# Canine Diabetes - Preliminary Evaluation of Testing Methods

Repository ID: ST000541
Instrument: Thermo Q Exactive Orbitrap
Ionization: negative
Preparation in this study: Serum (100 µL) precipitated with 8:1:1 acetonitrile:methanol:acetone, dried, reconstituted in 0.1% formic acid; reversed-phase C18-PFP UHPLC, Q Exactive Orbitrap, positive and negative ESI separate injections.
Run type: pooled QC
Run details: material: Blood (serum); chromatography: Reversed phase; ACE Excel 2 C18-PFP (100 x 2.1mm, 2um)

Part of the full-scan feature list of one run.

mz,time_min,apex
568.2654,12.91,1.6e5
600.2031,12.91,6.0e4
592.2654,12.93,6.5e4
263.1651,12.93,1.3e5
249.1131,12.94,1.4e5
383.2414,12.95,3.4e5
285.2071,12.95,1.0e5
351.2306,12.95,1.4e5
89.0240,12.95,9.9e4
415.1789,12.95,5.9e4
632.3180,12.97,2.5e5
554.3017,12.97,1.8e5
636.2606,12.97,1.1e5
501.3078,12.97,1.5e5
578.3017,12.99,8.6e4
295.1549,12.99,3.0e5
165.8944,12.99,1.9e5
656.3181,12.99,1.5e5
121.9047,12.99,1.4e5
660.2610,12.99,5.9e4
612.3305,12.99,3.2e5
243.1963,13.01,1.1e5
479.2609,13.03,8.2e4
544.2656,13.03,1.8e5
576.2033,13.03,9.2e4
568.2656,13.05,9.2e4
99.9255,13.05,2.3e5
538.3150,13.06,1.2e5
231.0215,13.07,3.0e5
385.0460,13.07,6.9e4
174.8870,13.08,7.8e4
155.8657,13.09,6.9e4
313.2384,13.09,8.6e4
119.9075,13.10,4.3e5
164.8972,13.10,6.9e4
538.1270,13.10,6.2e4
656.3180,13.11,1.9e5
660.2612,13.11,1.2e5
107.0441,13.11,7.5e4
171.9317,13.11,6.7e4
580.2992,13.11,5.5e4
504.3038,13.12,1.8e5
578.3017,13.12,1.4e5
622.2886,13.12,6.6e4
174.9260,13.12,1.2e5
712.2618,13.12,8.5e4
526.2920,13.12,2.0e5
130.9361,13.13,9.4e4
700.3056,13.13,9.1e4
361.1632,13.13,8.6e4
505.3084,13.13,6.2e4
101.9410,13.14,8.3e4
704.2490,13.14,5.5e4
475.3067,13.16,8.2e4
224.0927,13.18,3.0e5
96.9693,13.19,1.5e5
266.1031,13.19,9.5e4
116.9617,13.19,5.7e4
328.9036,13.19,5.5e4
615.3435,13.19,7.2e4
260.9161,13.20,1.5e5
98.9389,13.20,1.3e5
90.9331,13.20,8.9e4
614.3463,13.21,1.3e5
119.9470,13.22,9.6e4
502.2940,13.23,1.3e5
277.1807,13.23,2.9e5
377.1060,13.23,5.7e4
145.9417,13.24,1.2e5
182.9002,13.24,6.4e4
112.9986,13.25,1.3e5
146.9659,13.25,9.5e4
452.2783,13.25,1.9e5
552.3306,13.26,1.2e5
526.2928,13.26,1.0e5
313.2383,13.27,1.1e5
239.0678,13.27,6.2e4
271.2278,13.27,8.8e4
246.8862,13.29,6.1e4
89.0240,13.29,9.3e4
262.9113,13.31,6.5e4
231.9315,13.31,3.4e5
99.9254,13.31,2.4e5
590.3462,13.33,4.0e5
297.1528,13.33,2.0e5
112.9986,13.33,1.3e5
614.3461,13.33,2.2e5
300.0668,13.34,9.7e4
271.0642,13.34,8.5e4
241.1807,13.35,6.6e4
480.3054,13.36,7.1e4
608.3179,13.37,4.3e5
493.2781,13.37,6.5e4
612.2608,13.37,3.4e5
530.3019,13.37,2.8e5
269.1310,13.37,1.5e5
526.2932,13.37,8.0e4
676.3057,13.37,6.5e4
502.2939,13.38,1.5e5
688.2609,13.38,5.6e4
528.2728,13.40,9.6e4
116.8947,13.40,6.8e4
96.9693,13.41,1.3e5
138.8905,13.42,7.8e4
98.9389,13.43,1.5e5
194.9057,13.43,1.5e5
153.8685,13.43,1.1e5
132.9002,13.43,7.0e4
136.8914,13.43,3.9e5
552.2032,13.43,8.4e4
520.2654,13.44,8.4e4
159.9391,13.45,1.4e5
899.4943,13.45,5.6e4
161.9354,13.46,8.6e4
658.3340,13.46,7.3e4
116.9633,13.46,6.8e4
478.2939,13.46,3.2e5
662.2765,13.46,6.6e4
99.9254,13.47,2.6e5
894.5480,13.47,9.7e4
199.8508,13.47,6.2e4
96.9693,13.48,1.2e5
187.9418,13.48,9.5e4
98.9389,13.48,1.5e5
184.9158,13.49,4.4e5
216.8535,13.49,3.4e5
218.8534,13.49,1.8e5
189.9315,13.49,1.8e5
256.8462,13.49,1.2e5
162.9309,13.49,1.0e5
362.8752,13.49,8.4e4
116.8953,13.49,8.1e4
898.4907,13.49,7.8e4
309.1739,13.49,1.4e5
217.8538,13.49,8.5e4
526.2936,13.49,8.4e4
112.9987,13.50,1.4e5
174.8870,13.50,1.1e5
212.9107,13.50,7.8e4
220.8489,13.50,6.6e4
174.8634,13.51,6.2e4
185.9159,13.51,5.8e4
345.1322,13.53,1.2e5
772.4756,13.54,9.9e4
171.9317,13.54,6.8e4
103.9368,13.54,6.1e4
557.3231,13.54,6.0e4
130.9362,13.55,9.7e4
610.3232,13.55,7.3e4
157.0518,13.55,7.0e4
109.0406,13.55,2.0e5
145.0518,13.55,1.6e5
163.0625,13.55,9.8e4
132.0567,13.55,6.0e4
85.9460,13.55,5.5e4
196.0251,13.55,1.1e5
147.9268,13.55,1.0e5
610.2672,13.55,7.8e4
640.2532,13.55,6.4e4
121.0520,13.55,5.9e4
133.0520,13.55,5.6e4
609.3219,13.56,3.1e5
688.2612,13.56,1.4e5
107.0441,13.56,1.2e5
203.9393,13.56,6.7e4
148.0516,13.56,6.0e4
533.3020,13.56,1.0e5
123.9021,13.56,7.5e4
598.2908,13.57,7.2e4
690.2609,13.57,6.7e4
681.2510,13.57,5.5e4
529.3390,13.58,4.3e5
676.3069,13.58,9.3e4
680.2482,13.58,1.0e5
528.3103,13.59,7.4e4
353.2003,13.62,8.2e4
578.2189,13.64,8.1e4
117.0610,13.64,6.5e4
546.2815,13.64,6.3e4
259.0359,13.66,5.8e4
643.3695,13.67,8.4e4
119.9470,13.67,6.0e4
116.9636,13.68,8.2e4
313.2385,13.68,7.1e4
436.2834,13.68,6.3e4
616.3617,13.69,7.8e4
256.0979,13.69,7.9e4
117.0599,13.69,7.2e4
116.7954,13.70,7.2e4
297.2433,13.70,6.7e4
112.9986,13.70,1.2e5
116.8961,13.71,9.4e4
485.3113,13.72,6.5e4
116.8940,13.74,8.5e4
706.2647,13.74,6.9e4
556.3174,13.75,2.9e5
634.3336,13.75,4.3e5
714.2770,13.75,7.8e4
702.3221,13.75,5.5e4
506.3202,13.76,1.1e5
478.2937,13.76,9.2e4
122.0360,13.77,8.6e4
104.9536,13.77,9.7e4
271.2279,13.77,5.9e4
222.0770,13.78,7.5e4
526.3513,13.79,3.7e5
643.3700,13.81,1.1e5
117.0609,13.82,9.3e4
99.9254,13.82,2.7e5
116.7984,13.82,6.7e4
248.9603,13.83,9.2e4
616.3615,13.83,8.7e4
116.9639,13.83,7.4e4
146.9658,13.84,6.1e4
657.3852,13.85,9.3e4
98.9389,13.85,1.8e5
98.9389,13.87,1.8e5
116.8966,13.88,8.8e4
112.9986,13.88,1.4e5
433.2360,13.89,7.1e4
148.0516,13.89,6.7e4
157.0518,13.89,6.7e4
116.9614,13.89,1.1e5
297.2432,13.89,5.7e4
166.0396,13.89,5.7e4
96.9693,13.90,1.1e5
243.1963,13.90,6.4e4
99.9254,13.93,2.7e5
657.3852,13.95,1.0e5
552.3670,13.95,2.3e5
98.9389,13.97,1.8e5
554.3456,13.98,3.0e5
116.9636,13.98,9.5e4
116.7953,13.99,8.1e4
538.1269,13.99,7.1e4
291.1601,14.00,6.8e4
592.3617,14.00,1.8e5
116.8966,14.01,9.6e4
182.9001,14.02,7.3e4
99.9254,14.04,2.7e5
98.9389,14.04,1.8e5
98.9389,14.06,2.1e5
117.0606,14.07,9.3e4
116.7984,14.07,5.9e4
159.9391,14.08,1.6e5
626.2768,14.08,6.7e4
99.9254,14.09,2.8e5
671.4011,14.10,2.6e5
247.1702,14.11,6.0e4
299.2590,14.12,1.4e5
131.0364,14.14,1.2e5
122.0360,14.14,1.2e5
136.0515,14.14,1.1e5
163.0625,14.14,9.6e4
134.0359,14.14,7.6e4
148.0516,14.14,7.1e4
205.9662,14.14,6.8e4
157.0517,14.14,6.7e4
121.0520,14.14,6.7e4
116.8944,14.14,1.1e5
361.2051,14.15,1.5e5
117.0600,14.15,1.0e5
120.9965,14.15,8.4e4
116.9619,14.15,1.2e5
116.7955,14.15,8.9e4
117.0630,14.16,6.5e4
92.0066,14.16,1.9e5
271.2277,14.18,2.2e5
116.8948,14.18,1.2e5
116.9620,14.20,1.2e5
262.9113,14.20,6.2e4
328.9036,14.20,5.5e4
116.8949,14.22,1.1e5
91.0297,14.23,8.2e4
107.0249,14.23,6.2e4
116.9618,14.24,1.2e5
133.0519,14.25,7.4e4
299.2590,14.25,2.6e5
803.5641,14.26,2.6e5
199.8508,14.26,9.1e4
116.8941,14.26,1.2e5
98.9389,14.27,2.0e5
480.3094,14.27,1.9e5
112.9986,14.27,1.1e5
99.9254,14.29,3.0e5
293.1788,14.29,1.9e5
829.5760,14.29,1.8e5
325.1841,14.30,3.8e5
116.9619,14.30,1.2e5
895.5515,14.30,7.8e4
212.9107,14.31,1.1e5
894.5481,14.33,1.5e5
117.0608,14.33,7.4e4
299.2590,14.33,2.2e5
286.8410,14.33,6.1e4
157.0518,14.33,6.0e4
167.8366,14.34,7.8e4
685.4169,14.35,1.0e5
153.8685,14.35,1.3e5
155.8656,14.35,7.6e4
116.7954,14.36,6.1e4
116.8945,14.36,1.2e5
169.8340,14.37,9.6e4
161.9353,14.37,1.1e5
290.8535,14.38,5.8e4
99.9253,14.38,2.7e5
116.9614,14.40,1.3e5
98.9388,14.44,1.7e5
636.3492,14.44,8.8e4
558.3329,14.45,6.3e4
640.2923,14.45,1.5e5
580.2347,14.48,1.4e5
548.2969,14.48,7.8e4
148.0516,14.50,9.2e4
902.5213,14.50,6.4e4
117.0593,14.51,7.7e4
898.4920,14.51,2.4e5
116.7958,14.51,8.5e4
92.0250,14.51,1.9e5
832.6018,14.51,1.4e5
816.5242,14.51,8.8e4
99.9254,14.52,3.0e5
116.9620,14.52,1.3e5
116.7953,14.55,5.8e4
900.4994,14.56,8.3e4
112.9986,14.56,1.2e5
98.9389,14.58,1.7e5
116.8947,14.58,1.3e5
109.0406,14.59,2.9e5
130.0410,14.59,1.6e5
136.0515,14.59,1.4e5
122.0360,14.59,1.3e5
163.0625,14.59,1.2e5
124.0516,14.59,1.1e5
157.0518,14.59,9.3e4
132.0566,14.59,9.1e4
145.0518,14.60,2.3e5
148.0516,14.60,8.7e4
118.0409,14.60,7.5e4
171.0674,14.60,6.6e4
108.0201,14.60,6.0e4
150.0671,14.60,5.8e4
117.0606,14.60,7.2e4
558.3333,14.64,4.2e5
508.3366,14.64,1.6e5
708.2801,14.64,1.1e5
716.2922,14.64,8.9e4
638.2981,14.64,6.4e4
203.9392,14.64,1.1e5
205.9371,14.64,6.7e4
117.0606,14.65,1.0e5
196.0250,14.65,5.6e4
709.2834,14.65,6.0e4
116.7987,14.65,5.7e4
116.7952,14.66,6.8e4
98.9389,14.66,1.9e5
90.0094,14.66,1.1e5
107.0250,14.66,8.7e4
89.0240,14.67,7.0e4
116.9622,14.71,1.3e5
99.9254,14.71,3.0e5
299.2590,14.71,1.0e5
116.7955,14.72,6.2e4
117.0603,14.72,6.8e4
594.3780,14.73,1.1e5
116.8953,14.74,1.3e5
205.9661,14.74,8.9e4
121.0520,14.74,8.1e4
149.0467,14.74,7.7e4
899.4949,14.76,1.4e5
116.8951,14.76,1.3e5
155.8656,14.78,7.1e4
878.5919,14.80,1.7e5
339.1996,14.80,1.2e5
874.4912,14.80,6.7e4
165.0407,14.81,1.8e5
240.0595,14.81,1.6e5
223.0278,14.81,9.7e4
241.0560,14.81,9.0e4
507.1216,14.81,7.1e4
345.1859,14.83,7.4e4
902.5212,14.83,7.1e4
99.9254,14.84,2.9e5
116.9617,14.84,1.4e5
117.0596,14.87,6.7e4
167.8367,14.87,6.2e4
116.9622,14.88,1.2e5
116.8950,14.89,1.4e5
148.0516,14.89,1.0e5
147.0673,14.89,6.1e4
150.0671,14.89,5.6e4
879.5953,14.90,9.2e4
98.9389,14.91,1.9e5
116.9623,14.92,1.4e5
116.8951,14.93,1.4e5
920.5633,14.94,6.7e4
109.0406,14.94,3.3e5
145.0518,14.94,2.8e5
122.0360,14.94,1.7e5
163.0625,14.94,1.4e5
